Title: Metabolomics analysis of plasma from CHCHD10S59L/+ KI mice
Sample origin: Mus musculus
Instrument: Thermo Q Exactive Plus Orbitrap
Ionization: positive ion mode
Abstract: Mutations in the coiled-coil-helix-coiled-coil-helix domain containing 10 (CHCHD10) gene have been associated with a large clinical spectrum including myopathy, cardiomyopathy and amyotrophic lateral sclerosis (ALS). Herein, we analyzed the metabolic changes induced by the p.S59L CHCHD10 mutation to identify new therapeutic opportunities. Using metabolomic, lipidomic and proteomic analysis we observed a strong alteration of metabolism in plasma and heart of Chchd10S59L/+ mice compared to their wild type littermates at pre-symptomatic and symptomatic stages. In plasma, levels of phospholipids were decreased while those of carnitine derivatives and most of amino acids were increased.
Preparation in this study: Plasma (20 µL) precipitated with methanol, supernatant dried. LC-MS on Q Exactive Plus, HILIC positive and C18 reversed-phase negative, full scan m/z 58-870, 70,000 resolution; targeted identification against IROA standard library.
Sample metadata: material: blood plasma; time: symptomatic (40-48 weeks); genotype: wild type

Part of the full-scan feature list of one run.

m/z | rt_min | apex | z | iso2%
639.412 | 8.61 | 7.3e5 | 1 | 7
734.462 | 8.61 | 3.6e5 | 1 | -
836.605 | 8.62 | 5.1e5 | 1 | -
644.392 | 8.63 | 2.6e5 | - | -
646.410 | 8.64 | 1.9e6 | 1 | -
636.425 | 8.64 | 5.9e5 | - | -
86.061 | 8.65 | 5.6e5 | - | -
660.389 | 8.66 | 8.0e5 | 1 | -
748.478 | 8.66 | 2.7e5 | 1 | -
305.162 | 8.66 | 2.6e5 | 1 | -
731.609 | 8.66 | 8.2e5 | 1 | -
611.416 | 8.66 | 6.0e5 | 1 | 9
729.593 | 8.68 | 9.4e5 | 1 | -
84.082 | 8.69 | 5.6e5 | - | -
112.076 | 8.69 | 5.3e5 | - | -
624.389 | 8.70 | 4.5e5 | - | -
112.076 | 8.72 | 5.1e5 | 1 | -
678.437 | 8.73 | 1.5e6 | 1 | -
650.441 | 8.73 | 8.3e5 | 1 | 9
86.061 | 8.73 | 5.6e5 | - | -
708.446 | 8.73 | 3.1e5 | - | -
717.593 | 8.73 | 2.4e5 | 1 | -
648.424 | 8.74 | 4.2e5 | - | -
632.394 | 8.75 | 6.8e5 | - | -
634.374 | 8.76 | 1.3e6 | 1 | -
127.051 | 8.76 | 4.0e5 | - | -
61.041 | 8.76 | 4.5e5 | - | -
633.398 | 8.77 | 2.6e5 | - | -
722.463 | 8.77 | 1.5e6 | 1 | 11
552.367 | 8.77 | 1.0e6 | 1 | 7
524.336 | 8.77 | 6.5e5 | - | -
511.176 | 8.77 | 2.9e5 | - | -
690.400 | 8.78 | 3.1e5 | - | -
86.061 | 8.79 | 5.4e5 | - | -
694.467 | 8.79 | 2.8e5 | 1 | -
742.537 | 8.79 | 3.8e5 | 1 | -
125.000 | 8.80 | 4.1e5 | - | -
184.074 | 8.80 | 1.6e6 | 1 | -
725.559 | 8.80 | 9.8e5 | 1 | 12
98.985 | 8.80 | 4.1e5 | - | -
90.056 | 8.80 | 3.2e5 | - | -
741.533 | 8.80 | 9.0e5 | - | -
622.375 | 8.80 | 3.3e5 | 1 | -
676.361 | 8.81 | 4.8e5 | 1 | 13
660.388 | 8.81 | 4.8e5 | 1 | -
694.431 | 8.81 | 3.0e5 | - | -
86.061 | 8.81 | 5.7e5 | - | -
114.092 | 8.81 | 4.9e5 | - | -
610.374 | 8.83 | 3.1e5 | 1 | -
808.573 | 8.83 | 1.2e6 | 1 | -
494.325 | 8.83 | 7.3e5 | 1 | -
118.062 | 8.83 | 6.5e5 | - | -
680.452 | 8.84 | 9.7e5 | 1 | 10
688.455 | 8.84 | 2.4e5 | 1 | -
720.447 | 8.84 | 5.8e5 | 1 | -
644.392 | 8.86 | 1.2e6 | 1 | -
215.114 | 8.86 | 4.9e5 | 1 | -
608.395 | 8.87 | 1.4e6 | - | -
660.366 | 8.87 | 1.2e6 | 1 | 12
112.076 | 8.87 | 4.9e5 | - | -
664.420 | 8.87 | 7.4e5 | 1 | -
718.468 | 8.87 | 2.6e5 | 1 | -
644.335 | 8.88 | 4.4e5 | 1 | -
628.360 | 8.88 | 4.5e5 | 1 | -
204.098 | 8.90 | 9.4e5 | - | -
624.389 | 8.90 | 6.6e5 | 1 | -
61.041 | 8.91 | 5.3e5 | - | -
650.441 | 8.92 | 5.4e5 | 1 | -
638.276 | 8.92 | 8.8e5 | - | -
59.061 | 8.92 | 2.5e5 | - | -
664.457 | 8.92 | 6.3e5 | - | -
117.068 | 8.92 | 2.7e5 | - | -
642.376 | 8.92 | 2.6e5 | 1 | -
658.349 | 8.93 | 2.5e5 | 1 | -
675.546 | 8.94 | 1.3e6 | 1 | 10
622.373 | 8.94 | 5.7e5 | 1 | -
680.415 | 8.94 | 4.9e5 | - | -
665.459 | 8.94 | 2.8e5 | - | -
658.410 | 8.94 | 3.9e5 | - | -
639.280 | 8.94 | 3.3e5 | 1 | -
356.111 | 8.95 | 5.2e5 | 1 | 12
706.431 | 8.95 | 8.6e5 | 1 | -
666.436 | 8.95 | 5.9e5 | 1 | -
608.430 | 8.95 | 2.8e5 | - | -
118.076 | 8.95 | 2.5e5 | - | -
330.203 | 8.96 | 3.4e5 | 1 | -
475.139 | 8.96 | 1.2e6 | 1 | -
416.112 | 8.98 | 7.8e5 | 1 | 31
186.113 | 8.98 | 7.7e5 | 1 | -
223.053 | 8.98 | 3.2e5 | 1 | 36
524.336 | 8.98 | 7.0e5 | 1 | -
302.208 | 8.98 | 4.3e5 | 1 | -
112.076 | 8.99 | 5.7e5 | - | -
203.140 | 8.99 | 2.9e5 | - | -
88.040 | 8.99 | 4.5e5 | - | -
608.394 | 9.00 | 1.3e6 | - | -
86.061 | 9.00 | 5.7e5 | - | -
60.045 | 9.00 | 6.9e5 | - | -
648.330 | 9.00 | 3.7e5 | 1 | -
632.356 | 9.01 | 3.8e5 | 1 | -
609.401 | 9.01 | 9.0e5 | - | -
666.400 | 9.02 | 5.5e5 | 1 | 8
692.416 | 9.02 | 1.2e6 | 1 | -
762.458 | 9.02 | 4.2e5 | 1 | -
261.145 | 9.02 | 4.6e5 | - | -
173.093 | 9.04 | 8.2e5 | 1 | -
606.415 | 9.05 | 6.4e5 | 1 | -
155.082 | 9.05 | 3.7e5 | - | -
339.167 | 9.05 | 2.4e5 | - | -
618.379 | 9.05 | 2.8e5 | 1 | -
344.219 | 9.06 | 1.9e6 | 1 | 3
803.558 | 9.06 | 5.8e5 | 1 | 9
648.389 | 9.06 | 4.4e5 | 1 | -
497.160 | 9.06 | 4.1e5 | 1 | -
632.335 | 9.06 | 3.7e5 | 1 | -
704.416 | 9.06 | 2.5e5 | 1 | -
748.443 | 9.06 | 3.1e5 | - | -
597.386 | 9.06 | 3.0e5 | - | -
542.330 | 9.07 | 3.9e5 | - | -
536.409 | 9.07 | 2.7e5 | 1 | -
112.076 | 9.08 | 5.3e5 | - | -
616.360 | 9.08 | 3.8e5 | 1 | -
157.098 | 9.09 | 1.7e6 | 1 | 2
216.073 | 9.09 | 7.0e5 | 1 | -
541.829 | 9.10 | 5.5e5 | 1 | -
652.457 | 9.11 | 5.9e5 | 1 | 8
86.061 | 9.11 | 7.4e5 | - | -
606.378 | 9.12 | 3.4e5 | - | -
166.087 | 9.13 | 8.0e5 | - | -
622.373 | 9.13 | 2.0e6 | 1 | -
608.467 | 9.13 | 1.7e6 | 1 | -
622.410 | 9.13 | 7.6e5 | 1 | 9
324.193 | 9.13 | 2.8e5 | 1 | -
190.083 | 9.14 | 1.4e6 | 1 | -
552.404 | 9.16 | 5.7e5 | 1 | 6
580.399 | 9.17 | 8.8e5 | 1 | 7
592.363 | 9.17 | 3.5e5 | 1 | -
722.462 | 9.17 | 3.2e5 | - | -
736.442 | 9.17 | 2.4e5 | 1 | -
660.425 | 9.17 | 2.7e5 | 1 | -
703.541 | 9.18 | 1.6e6 | 1 | 11
636.425 | 9.18 | 4.3e5 | 1 | -
634.374 | 9.18 | 4.2e5 | 1 | -
453.345 | 9.18 | 3.0e5 | 1 | -
293.187 | 9.19 | 3.4e5 | - | -
718.431 | 9.19 | 3.3e5 | 1 | -
646.410 | 9.20 | 2.5e5 | 1 | -
678.400 | 9.20 | 3.3e5 | - | -
295.130 | 9.20 | 3.0e5 | 1 | -
413.139 | 9.22 | 3.5e5 | - | -
290.161 | 9.22 | 3.2e5 | 1 | -
72.082 | 9.23 | 2.0e6 | - | -
594.451 | 9.23 | 2.9e5 | - | -
511.176 | 9.23 | 1.1e6 | 1 | -
148.133 | 9.23 | 8.7e5 | - | -
694.431 | 9.23 | 5.6e5 | - | -
606.451 | 9.24 | 9.2e5 | 1 | -
580.363 | 9.25 | 2.0e6 | 1 | 8
550.388 | 9.25 | 1.2e6 | 1 | 7
680.416 | 9.25 | 4.7e5 | 1 | -
618.340 | 9.25 | 4.5e5 | 1 | -
634.314 | 9.25 | 3.4e5 | 1 | -
527.813 | 9.25 | 9.6e5 | 2 | -
61.041 | 9.26 | 5.1e5 | - | -
88.076 | 9.26 | 1.8e6 | - | -
538.388 | 9.26 | 1.1e6 | 1 | 6
508.377 | 9.26 | 6.1e5 | 1 | -
689.525 | 9.27 | 6.5e5 | 1 | 10
568.341 | 9.27 | 2.0e6 | 1 | 6
144.102 | 9.28 | 9.4e5 | 1 | -
130.159 | 9.28 | 2.7e5 | - | -
204.044 | 9.29 | 5.8e5 | - | -
719.536 | 9.29 | 2.9e5 | 1 | -
580.435 | 9.31 | 1.6e6 | 1 | 7
638.405 | 9.31 | 2.6e5 | 1 | -
748.478 | 9.32 | 1.6e6 | 1 | 10
102.056 | 9.32 | 1.0e6 | - | -
344.230 | 9.32 | 9.1e5 | 1 | 6
84.045 | 9.32 | 1.3e6 | 1 | -
624.425 | 9.33 | 1.2e6 | 1 | 8
296.259 | 9.33 | 3.2e5 | - | -
434.303 | 9.33 | 4.1e5 | 1 | -
548.373 | 9.33 | 3.4e5 | 1 | -
168.066 | 9.33 | 2.5e5 | - | -
241.130 | 9.34 | 2.4e5 | - | -
536.373 | 9.34 | 2.6e5 | - | -
506.362 | 9.35 | 4.2e5 | - | -
566.383 | 9.35 | 3.1e5 | 1 | -
125.000 | 9.36 | 5.1e5 | - | -
76.040 | 9.36 | 4.4e5 | - | -
98.985 | 9.37 | 5.0e5 | - | -
682.430 | 9.37 | 2.5e5 | - | -
330.203 | 9.37 | 2.5e5 | - | -
61.041 | 9.38 | 5.1e5 | - | -
578.419 | 9.39 | 7.5e5 | 1 | -
76.040 | 9.39 | 5.9e5 | - | -
746.462 | 9.39 | 5.4e5 | 1 | -
632.394 | 9.39 | 4.1e5 | 1 | 12
690.400 | 9.39 | 2.8e5 | - | -
566.419 | 9.39 | 2.6e5 | 1 | -
608.394 | 9.39 | 1.4e6 | 1 | 9
667.403 | 9.39 | 2.9e5 | - | -
652.384 | 9.41 | 1.4e6 | 1 | -
618.378 | 9.41 | 8.8e5 | 1 | 11
722.425 | 9.41 | 2.7e5 | 1 | -
666.400 | 9.41 | 9.2e5 | - | -
652.420 | 9.41 | 4.9e5 | 1 | -
594.342 | 9.41 | 4.1e5 | 1 | -
152.071 | 9.41 | 3.3e5 | - | -
690.436 | 9.41 | 2.5e5 | - | -
70.066 | 9.42 | 4.0e5 | - | -
560.313 | 9.42 | 1.9e6 | 1 | -
542.325 | 9.43 | 4.5e5 | 1 | -
634.373 | 9.44 | 4.4e5 | - | -
355.114 | 9.45 | 3.3e5 | 1 | -
85.029 | 9.46 | 1.3e6 | - | -
184.986 | 9.47 | 3.0e5 | - | -
480.346 | 9.47 | 1.9e6 | 1 | 5
86.061 | 9.47 | 5.9e5 | - | -
114.092 | 9.48 | 5.7e5 | - | -
90.056 | 9.49 | 9.0e5 | - | -
596.394 | 9.49 | 6.7e5 | - | -
70.066 | 9.49 | 4.7e5 | - | -
145.050 | 9.49 | 1.8e6 | - | -
58.066 | 9.49 | 9.8e5 | - | -
59.074 | 9.49 | 5.4e5 | - | -
308.092 | 9.49 | 3.6e5 | - | -
205.121 | 9.50 | 1.2e6 | - | -
86.061 | 9.50 | 6.7e5 | - | -
61.041 | 9.50 | 6.0e5 | - | -
100.112 | 9.50 | 3.7e5 | - | -
144.102 | 9.50 | 1.3e6 | - | -
74.097 | 9.50 | 1.0e6 | 1 | -
131.090 | 9.50 | 5.8e5 | - | -
60.082 | 9.50 | 2.9e5 | - | -
195.123 | 9.50 | 2.5e5 | - | -
123.100 | 9.50 | 2.4e5 | - | -
407.240 | 9.51 | 3.5e5 | - | -
83.061 | 9.52 | 2.1e6 | - | -
88.076 | 9.52 | 1.8e6 | - | -
72.082 | 9.52 | 5.6e5 | - | -
73.029 | 9.52 | 2.8e5 | - | -
734.462 | 9.52 | 4.6e5 | - | -
139.988 | 9.52 | 3.5e5 | - | -
316.188 | 9.52 | 2.8e5 | - | -
133.061 | 9.53 | 1.4e6 | - | -
592.471 | 9.53 | 3.4e5 | - | -
561.403 | 9.53 | 2.6e5 | 1 | -
542.323 | 9.53 | 1.0e6 | 1 | -
223.052 | 9.53 | 7.8e5 | - | -
652.384 | 9.53 | 5.3e5 | 1 | 21
676.384 | 9.53 | 4.4e5 | - | -
150.128 | 9.53 | 2.5e5 | - | -
203.114 | 9.54 | 1.4e6 | - | -
558.297 | 9.54 | 9.6e5 | 1 | 10
141.010 | 9.54 | 6.6e5 | - | -
87.056 | 9.54 | 3.7e5 | - | -
176.129 | 9.54 | 2.8e5 | - | -
114.092 | 9.55 | 6.0e5 | - | -
572.371 | 9.55 | 4.2e5 | - | -
588.344 | 9.55 | 3.3e5 | - | -
508.341 | 9.55 | 6.6e5 | - | -
560.370 | 9.55 | 2.8e5 | - | -
61.041 | 9.56 | 5.2e5 | - | -
112.076 | 9.57 | 6.1e5 | - | -
590.323 | 9.57 | 3.9e5 | 1 | -
606.297 | 9.57 | 3.5e5 | - | -
694.431 | 9.57 | 2.4e5 | - | -
253.044 | 9.57 | 2.7e5 | - | -
161.092 | 9.57 | 2.6e5 | - | -
125.000 | 9.58 | 8.7e5 | - | -
98.985 | 9.58 | 7.7e5 | - | -
231.062 | 9.58 | 1.6e6 | 1 | -
478.330 | 9.58 | 6.6e5 | 1 | -
496.633 | 9.58 | 2.9e5 | 1 | -
104.108 | 9.59 | 8.9e5 | - | -
60.045 | 9.59 | 3.5e5 | - | -
566.456 | 9.59 | 3.0e5 | 1 | -
595.258 | 9.59 | 2.8e5 | 1 | -
90.056 | 9.59 | 1.0e6 | - | -
110.028 | 9.59 | 3.2e5 | - | -
699.411 | 9.60 | 3.5e5 | 1 | -
217.130 | 9.60 | 3.1e5 | - | -
88.076 | 9.61 | 1.4e6 | - | -
104.108 | 9.61 | 9.7e5 | - | -
114.067 | 9.62 | 1.5e6 | - | -
133.074 | 9.62 | 1.4e6 | - | -
154.059 | 9.62 | 7.0e5 | - | -
170.033 | 9.62 | 5.3e5 | - | -
136.048 | 9.62 | 5.2e5 | - | -
61.041 | 9.62 | 4.9e5 | - | -
624.389 | 9.63 | 5.2e5 | - | -
536.373 | 9.63 | 1.8e6 | 1 | -
675.411 | 9.63 | 9.4e5 | 1 | 20
625.393 | 9.63 | 3.7e5 | - | -
733.479 | 9.63 | 2.5e5 | - | -
83.061 | 9.64 | 1.7e6 | - | -
610.410 | 9.64 | 3.6e5 | - | -
582.298 | 9.64 | 2.7e5 | - | -
506.362 | 9.66 | 9.0e5 | 1 | -
524.687 | 9.66 | 6.8e5 | 1 | -
114.092 | 9.66 | 6.0e5 | - | -
524.066 | 9.66 | 4.2e5 | - | -
666.427 | 9.66 | 3.5e5 | 2 | -
506.344 | 9.66 | 2.8e5 | - | -
600.891 | 9.66 | 7.6e5 | 2 | -
550.826 | 9.66 | 3.7e5 | - | -
623.290 | 9.66 | 3.0e5 | - | -
339.210 | 9.66 | 2.5e5 | - | -
862.576 | 9.66 | 8.5e5 | 2 | -
611.879 | 9.66 | 2.5e5 | - | -
593.349 | 9.67 | 1.1e6 | 1 | -
524.048 | 9.67 | 4.5e5 | - | -
627.473 | 9.67 | 4.4e5 | - | -
807.024 | 9.67 | 2.7e5 | 2 | -
740.742 | 9.67 | 2.5e5 | - | -
797.040 | 9.67 | 1.7e6 | 2 | -
152.036 | 9.67 | 9.2e5 | - | -
303.193 | 9.68 | 7.5e5 | - | -
546.846 | 9.68 | 6.6e5 | 1 | -
328.175 | 9.68 | 2.6e5 | - | -
169.046 | 9.68 | 1.1e6 | - | -
194.060 | 9.68 | 3.3e5 | - | -
147.085 | 9.69 | 4.4e5 | - | -
564.331 | 9.69 | 2.9e5 | - | -
111.010 | 9.69 | 2.7e5 | - | -
568.362 | 9.69 | 1.5e6 | 1 | -
141.066 | 9.69 | 1.3e6 | 1 | -
153.033 | 9.69 | 1.2e6 | - | -
495.329 | 9.69 | 8.4e5 | - | -
796.031 | 9.69 | 7.7e5 | 2 | -
706.431 | 9.69 | 5.4e5 | - | -
660.322 | 9.69 | 2.7e5 | - | -
568.340 | 9.69 | 2.5e5 | - | -
223.989 | 9.70 | 3.1e5 | - | -
303.695 | 9.70 | 2.5e5 | - | -
110.009 | 9.70 | 1.4e6 | - | -
265.016 | 9.70 | 4.8e5 | - | -
152.039 | 9.70 | 4.4e5 | - | -
296.259 | 9.70 | 2.8e5 | - | -
584.336 | 9.70 | 2.4e5 | - | -
482.325 | 9.70 | 1.0e6 | 1 | -
545.838 | 9.70 | 3.0e5 | - | -
707.435 | 9.70 | 2.5e5 | - | -
534.346 | 9.71 | 1.7e6 | 2 | -
497.160 | 9.71 | 8.3e5 | 1 | -
795.525 | 9.71 | 7.5e5 | - | -
287.111 | 9.71 | 4.1e5 | - | -
128.020 | 9.71 | 1.2e6 | - | -
242.000 | 9.71 | 3.7e5 | - | -
192.062 | 9.72 | 1.6e6 | - | -
112.007 | 9.72 | 2.7e5 | - | -
590.332 | 9.72 | 2.1e6 | 1 | -
106.087 | 9.72 | 1.6e6 | 1 | -
86.061 | 9.72 | 6.3e5 | - | -
61.041 | 9.72 | 4.4e5 | - | -
83.061 | 9.73 | 2.1e6 | - | -
794.018 | 9.73 | 1.2e6 | 2 | -
504.344 | 9.73 | 7.1e5 | 1 | -
522.044 | 9.73 | 3.8e5 | 1 | -
281.672 | 9.73 | 2.5e5 | 2 | -
123.041 | 9.73 | 3.6e5 | - | -
658.306 | 9.73 | 2.8e5 | - | -
504.332 | 9.74 | 4.0e5 | - | -
544.828 | 9.74 | 4.8e5 | - | -
592.329 | 9.74 | 3.1e5 | - | -
522.678 | 9.74 | 2.8e5 | 1 | -
562.310 | 9.75 | 3.4e5 | 1 | -
696.446 | 9.75 | 3.2e5 | - | -
124.087 | 9.75 | 3.1e5 | - | -
527.341 | 9.75 | 7.0e5 | 2 | -
788.017 | 9.75 | 3.1e5 | 1 | -
345.702 | 9.76 | 6.4e5 | 2 | -
538.424 | 9.76 | 1.3e6 | 1 | 9
548.312 | 9.77 | 1.2e6 | 1 | 11
72.082 | 9.77 | 6.0e5 | - | -
690.397 | 9.77 | 4.4e5 | 1 | -
215.052 | 9.78 | 1.7e6 | 1 | 16
88.076 | 9.78 | 1.4e6 | - | -
532.337 | 9.78 | 1.1e6 | - | -
429.721 | 9.78 | 2.8e5 | 2 | -
483.155 | 9.79 | 3.3e5 | - | -
210.073 | 9.79 | 2.9e5 | - | -
74.097 | 9.79 | 7.1e5 | - | -
532.833 | 9.79 | 4.2e5 | - | -
151.048 | 9.79 | 3.2e5 | - | -
526.333 | 9.79 | 2.6e5 | 2 | -
169.059 | 9.79 | 1.6e6 | 1 | -
185.033 | 9.79 | 8.2e5 | - | -
148.074 | 9.79 | 3.5e5 | - | -
101.072 | 9.80 | 1.2e6 | - | -
428.713 | 9.80 | 4.6e5 | - | -
337.098 | 9.80 | 3.7e5 | - | -
461.186 | 9.80 | 2.9e5 | - | -
792.499 | 9.80 | 2.7e5 | - | -
152.032 | 9.80 | 2.5e5 | - | -
688.381 | 9.81 | 8.9e5 | 1 | 17
344.694 | 9.81 | 7.0e5 | 2 | -
429.215 | 9.81 | 3.2e5 | 2 | -
615.351 | 9.81 | 2.5e5 | 2 | -
